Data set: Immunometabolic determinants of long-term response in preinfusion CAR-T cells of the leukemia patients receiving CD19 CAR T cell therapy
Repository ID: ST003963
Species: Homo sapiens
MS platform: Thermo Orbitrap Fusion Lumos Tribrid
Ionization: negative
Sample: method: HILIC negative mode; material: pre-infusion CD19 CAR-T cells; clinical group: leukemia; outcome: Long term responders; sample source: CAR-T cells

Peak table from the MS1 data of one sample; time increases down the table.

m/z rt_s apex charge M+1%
211.0259 383 4.8e4 - -
385.0689 383 4.7e4 - -
151.3274 383 4.3e4 - -
352.0928 383 3.9e4 - -
175.0571 383 3.4e4 - -
429.0502 383 3.4e4 - -
202.0581 383 3.2e5 - -
543.1550 383 2.8e5 - -
565.1364 383 2.6e5 - -
201.6855 383 2.0e5 - -
368.0912 383 1.7e5 - -
355.1318 383 1.7e5 - -
333.1498 383 1.7e5 - -
382.1191 383 1.6e5 - -
202.0485 383 1.5e5 - -
172.0494 383 1.5e5 - -
202.1024 383 1.4e5 - -
209.0291 383 1.3e5 - -
320.0301 383 1.2e5 - -
202.0431 383 1.0e5 - -
220.0488 383 8.7e4 - -
427.0532 383 7.8e4 - -
201.0710 383 7.6e4 - -
233.0086 383 6.8e4 - -
709.1707 383 6.5e4 - -
89.8136 383 6.1e4 - -
578.1616 383 6.0e4 - -
181.0623 383 5.1e4 - -
731.1531 383 4.0e4 - -
440.0779 383 3.6e4 - -
133.0020 383 3.5e4 - -
454.0726 383 3.0e4 - -
368.1561 384 2.0e5 1 15
183.0761 384 8.6e4 - -
284.0459 384 4.3e4 - -
254.0521 384 4.1e4 - -
451.0979 384 1.0e5 - -
181.0804 384 9.1e4 - -
99.0087 384 8.4e4 - -
421.0714 384 7.0e4 - -
533.1011 384 3.4e4 - -
503.0734 384 3.0e4 - -
337.0589 385 2.4e5 - -
91.0302 385 1.2e5 - -
307.0325 385 1.2e5 - -
419.0622 385 8.2e4 - -
368.9998 385 4.6e4 - -
347.0177 385 3.5e4 - -
263.0747 385 3.3e4 - -
501.0654 385 3.3e4 - -
464.1223 385 3.2e4 - -
313.0145 385 3.1e4 - -
127.0013 385 1.2e5 - -
295.0645 385 1.0e5 - -
389.0356 385 4.2e4 - -
136.0405 385 2.9e4 - -
142.0411 386 7.6e4 - -
194.9889 386 6.1e4 - -
390.9819 386 3.3e4 - -
432.0867 386 3.2e4 - -
223.0199 386 3.2e5 1 8
305.0231 386 2.4e5 1 10
387.0262 386 1.2e5 - -
141.0221 387 1.3e5 - -
141.0206 387 1.0e5 - -
358.9461 387 6.3e4 - -
276.9428 387 6.3e4 - -
267.0655 387 5.5e4 - -
336.9642 387 5.1e4 - -
209.9339 387 4.0e4 - -
469.0293 387 3.7e4 - -
116.9725 387 1.6e5 - -
118.9696 387 5.7e4 - -
173.0042 387 3.9e4 - -
252.9787 387 3.7e4 - -
112.9891 388 3.1e4 - -
440.9493 388 3.1e4 - -
244.0358 389 8.9e4 - -
350.0833 389 6.8e4 - -
396.9308 389 3.9e4 - -
418.9131 389 3.5e4 - -
178.2934 389 3.3e4 - -
254.9610 389 1.7e5 - -
286.9118 389 1.3e5 - -
210.9313 389 1.3e5 - -
235.9535 389 1.3e5 - -
314.9280 389 1.3e5 - -
292.8915 389 1.2e5 - -
250.9815 389 9.2e4 - -
292.9459 389 6.9e4 - -
310.9021 389 6.5e4 - -
234.9215 389 5.8e4 - -
142.0873 389 5.6e4 - -
313.9311 389 5.5e4 - -
336.9099 389 5.2e4 - -
370.8689 389 4.9e4 1 30
288.9088 389 4.8e4 - -
360.0426 389 4.3e4 - -
208.0589 389 4.2e4 - -
374.8944 389 3.9e4 - -
395.1438 389 3.6e4 - -
246.0329 389 3.5e4 - -
257.0280 389 3.3e4 - -
278.9974 389 3.1e4 - -
338.9638 389 3.0e4 - -
154.9474 390 2.1e5 - -
256.9610 390 1.6e5 - -
271.0547 390 1.2e5 - -
99.0087 390 9.3e4 - -
173.9575 390 8.8e4 - -
233.9242 390 7.8e4 - -
278.0005 390 4.2e4 - -
133.0143 390 3.5e4 - -
168.0667 390 3.4e4 - -
132.8679 390 3.2e4 - -
299.0064 390 3.1e4 - -
72.9931 390 2.5e5 - -
165.0339 390 1.9e5 - -
271.0296 390 1.1e5 - -
143.9914 390 8.9e4 - -
174.9547 390 5.9e4 - -
215.0325 390 4.3e4 - -
236.9528 390 3.7e4 - -
123.9021 390 3.2e4 - -
196.9947 391 2.7e5 - -
100.0041 391 1.9e5 - -
98.0247 391 1.8e5 - -
320.9969 391 7.1e4 - -
202.0496 391 3.8e4 - -
197.9940 391 2.9e4 - -
189.0267 391 2.7e5 - -
101.0245 391 2.3e5 - -
116.0255 391 2.1e5 - -
129.0558 391 2.0e5 - -
284.0541 391 1.2e5 1 13
287.0036 391 1.1e5 - -
87.0200 391 9.7e4 - -
118.0299 391 5.8e4 - -
418.9742 391 5.2e4 - -
163.0611 392 1.8e5 - -
241.0929 392 1.5e5 - -
256.9774 392 5.7e4 - -
148.0438 392 5.4e4 - -
384.9809 392 4.6e4 - -
156.9816 392 2.1e5 - -
178.2914 392 6.1e4 - -
235.9736 392 3.5e4 - -
202.0609 393 1.9e5 - -
202.4753 393 8.4e4 3 44
202.0538 393 5.6e4 - -
242.1034 393 3.1e4 - -
157.2614 393 4.7e4 - -
185.9809 393 3.0e4 - -
336.9711 394 3.1e5 1 12
744.8541 394 2.2e5 1 21
238.9940 394 1.9e5 1 10
134.9436 394 1.7e5 - -
532.9250 394 1.1e5 - -
328.9004 394 1.1e5 - -
338.9291 394 9.4e4 - -
454.9192 394 8.2e4 - -
426.8775 394 7.5e4 - -
143.9706 394 7.2e4 - -
356.9413 394 5.9e4 - -
428.8754 394 4.6e4 - -
728.8801 394 3.6e4 - -
89.8136 394 3.3e4 - -
622.8323 394 3.1e4 - -
624.8306 394 2.9e4 - -
201.6823 395 8.4e4 - -
436.9064 395 7.4e4 - -
330.9003 395 6.4e4 - -
552.8965 395 5.9e4 - -
650.8740 395 5.1e4 - -
524.8547 395 4.3e4 - -
526.8533 395 3.0e4 - -
156.7213 395 4.5e4 - -
534.9239 395 4.1e4 - -
202.0901 396 3.1e5 - -
434.9481 396 2.4e5 1 13
252.9522 396 2.3e5 - -
630.9026 396 8.9e4 - -
172.9858 396 8.5e4 - -
350.9294 396 8.4e4 - -
154.9755 396 6.4e4 - -
187.0017 396 3.8e4 - -
214.9966 396 3.6e4 - -
254.9514 396 3.1e4 - -
100.0040 396 1.4e5 - -
210.9625 396 9.9e4 - -
268.1303 396 5.9e4 - -
338.9690 396 4.5e4 - -
323.0443 396 3.7e4 - -
197.0934 397 5.0e4 - -
222.0298 397 4.1e4 - -
148.0439 397 3.5e4 - -
167.0360 397 3.4e4 - -
223.0274 397 3.2e4 - -
159.9653 397 1.2e5 - -
155.0827 397 3.8e4 - -
114.9363 398 4.1e4 - -
368.9121 398 4.6e4 - -
418.9742 398 4.4e4 - -
295.0645 398 4.4e4 - -
406.8680 398 4.2e4 - -
466.8890 398 3.9e4 - -
133.0520 398 3.1e4 - -
162.9400 399 1.2e5 - -
111.0201 400 3.1e5 - -
390.8943 400 3.5e4 - -
87.0088 401 2.8e5 - -
270.9349 401 7.6e4 - -
123.9021 401 3.8e4 - -
132.8679 401 3.7e4 - -
236.9713 401 3.3e4 - -
76.0121 401 3.2e4 - -
232.9755 402 2.8e5 - -
217.0029 402 2.2e5 1 7
91.0302 402 1.2e5 - -
234.9759 402 1.0e5 - -
236.9529 402 4.9e4 - -
89.0263 402 3.1e4 - -
292.9459 402 9.7e4 - -
250.9817 402 8.9e4 - -
278.0005 402 7.3e4 - -
252.9786 402 3.7e4 - -
251.0706 402 3.4e4 - -
412.9052 402 3.2e4 - -
334.9386 403 5.4e4 - -
117.9288 403 3.3e4 - -
115.0401 403 2.4e5 - -
256.9611 403 1.8e5 - -
201.0259 403 4.9e4 - -
197.9941 403 4.4e4 - -
278.9977 403 4.4e4 - -
257.9606 403 3.0e4 - -
119.9470 404 6.2e4 - -
271.0548 404 7.7e4 - -
194.9061 404 4.8e4 - -
115.0037 404 4.6e4 - -
198.9912 404 3.0e4 - -
352.9383 404 3.0e4 - -
313.9311 405 1.1e5 - -
288.9090 405 6.7e4 - -
114.9363 405 4.4e4 - -
291.9889 405 3.3e4 - -
116.0354 405 2.2e5 - -
244.0358 405 3.6e4 - -
122.0248 406 1.1e5 - -
233.9785 406 4.7e4 - -
209.9340 406 4.6e4 - -
374.9202 406 4.3e4 - -
235.9536 407 2.3e5 - -
116.9725 407 1.5e5 - -
286.9120 407 1.5e5 - -
210.9314 407 1.5e5 - -
194.9400 407 4.0e4 - -
98.0248 407 2.2e5 - -
110.0248 407 7.0e4 - -
96.9696 407 5.6e4 - -
360.0427 407 3.0e4 - -
116.0353 408 2.4e5 - -
124.0404 408 8.8e4 1 17
113.9890 408 4.1e4 - -
314.9796 408 3.0e4 - -
116.9286 408 3.0e5 - -
202.0881 408 2.6e5 - -
121.0297 408 1.7e5 - -
96.9763 408 9.9e4 - -
141.0221 408 9.2e4 - -
299.0064 408 3.5e4 - -
87.0088 409 3.1e5 1 4
141.0199 409 6.4e4 - -
115.0401 409 2.8e5 - -
116.0255 409 2.3e5 - -
72.9931 409 2.3e5 - -
100.0041 409 1.9e5 - -
165.0193 409 1.4e5 1 9
232.9793 409 1.2e5 - -
285.9998 409 1.1e5 - -
298.0836 409 1.0e5 - -
201.6836 409 8.0e4 - -
403.0003 409 6.1e4 - -
99.0452 409 4.4e4 - -
214.9683 409 3.9e4 - -
362.9816 409 3.3e4 - -
73.0295 410 2.1e5 - -
99.0088 410 1.1e5 - -
320.9971 410 7.7e4 - -
290.9688 410 6.1e4 - -
76.9700 410 5.9e4 - -
263.9397 410 5.7e4 - -
229.1079 410 3.3e4 - -
187.0976 410 2.5e5 1 9
145.0507 410 2.3e5 1 9
123.1158 410 2.3e5 - -
173.9575 410 1.9e5 1 17
202.0611 410 1.8e5 - -
159.0663 410 1.5e5 - -
174.9547 410 1.2e5 - -
127.0765 410 1.2e5 - -
158.9391 410 1.1e5 - -
353.1024 410 1.0e5 - -
370.1310 410 7.3e4 - -
201.0773 410 5.2e4 - -
125.1190 410 4.1e4 - -
293.0812 410 3.9e4 - -
142.0874 410 3.2e4 - -
295.0855 410 3.2e4 - -
341.9661 410 3.0e4 - -
202.0351 410 3.0e4 - -
98.0248 411 2.1e5 - -
180.0667 411 1.9e5 - -
102.0197 411 1.9e5 - -
116.0717 411 1.7e5 - -
163.0612 411 1.2e5 - -
241.0928 411 9.2e4 - -
222.0989 411 8.3e4 - -
175.0612 411 5.5e4 - -
350.0833 411 5.2e4 - -
262.0696 411 5.1e4 - -
432.9536 411 5.0e4 - -
136.9912 411 4.4e4 - -
215.0923 411 3.9e4 - -
220.1096 411 3.7e4 - -
187.0612 411 3.5e4 - -
268.0802 411 2.3e5 - -
87.0451 411 1.7e5 - -
91.0302 411 1.2e5 - -
368.1562 411 7.3e4 - -
306.2010 411 5.5e4 - -
128.0102 411 4.9e4 - -
155.9471 411 3.6e4 - -
126.0310 411 3.1e4 - -
452.1343 411 2.9e4 - -
173.0819 412 2.0e5 - -
114.0197 412 9.8e4 - -
295.0646 412 7.8e4 - -
124.1252 412 1.7e5 - -
124.1267 412 1.4e5 - -
124.1276 412 7.9e4 - -
133.0143 412 7.5e4 - -
175.0248 412 5.9e4 - -
181.0806 412 5.4e4 - -
181.0760 412 4.5e4 - -
271.9630 412 4.0e4 - -
75.0106 412 3.8e4 - -
104.0100 413 2.2e5 - -
105.0163 413 7.9e4 - -
133.0521 413 3.0e4 - -
333.0741 414 6.1e4 - -
250.0865 414 4.8e4 - -
191.0198 414 4.3e4 - -
338.9640 414 4.2e4 - -
171.0201 414 3.8e4 - -
260.9969 414 3.7e4 - -
311.9014 414 3.3e4 - -
317.0645 414 3.1e5 - -
271.0040 414 3.0e5 - -
254.9610 414 2.4e5 - -
129.0558 414 2.2e5 - -
292.8915 414 1.8e5 - -
256.9610 414 1.8e5 - -
344.0836 414 1.7e5 - -
306.0866 414 1.6e5 - -
314.9280 414 1.6e5 1 20
114.0561 414 1.5e5 - -
310.9021 414 1.3e5 - -
95.0251 414 1.2e5 - -
233.9243 414 1.1e5 - -
221.0526 414 1.1e5 - -
217.0295 414 9.8e4 - -
319.0615 414 9.7e4 - -
276.9429 414 9.2e4 - -
336.9098 414 8.8e4 - -
181.9663 414 8.6e4 - -
297.9725 414 8.5e4 - -
234.9216 414 7.9e4 - -
374.8947 414 6.5e4 - -
370.8689 414 6.4e4 - -
396.9309 414 5.2e4 - -
125.0068 414 5.0e4 - -
406.1026 414 4.2e4 - -
78.9590 414 3.9e4 - -
254.9062 414 3.5e4 - -
93.0346 414 3.1e4 - -
215.0325 415 2.6e5 - -
208.9845 415 2.5e5 - -
116.0255 415 2.2e5 - -
91.0302 415 1.5e5 - -
358.9462 415 1.2e5 - -
336.9644 415 1.1e5 - -
257.0877 415 7.5e4 - -
440.9494 415 6.4e4 - -
242.0515 415 6.3e4 - -
146.0459 415 5.0e4 - -
418.9129 415 4.4e4 - -
248.0718 415 4.1e4 - -
196.0601 415 3.8e4 - -
440.8948 415 3.5e4 - -
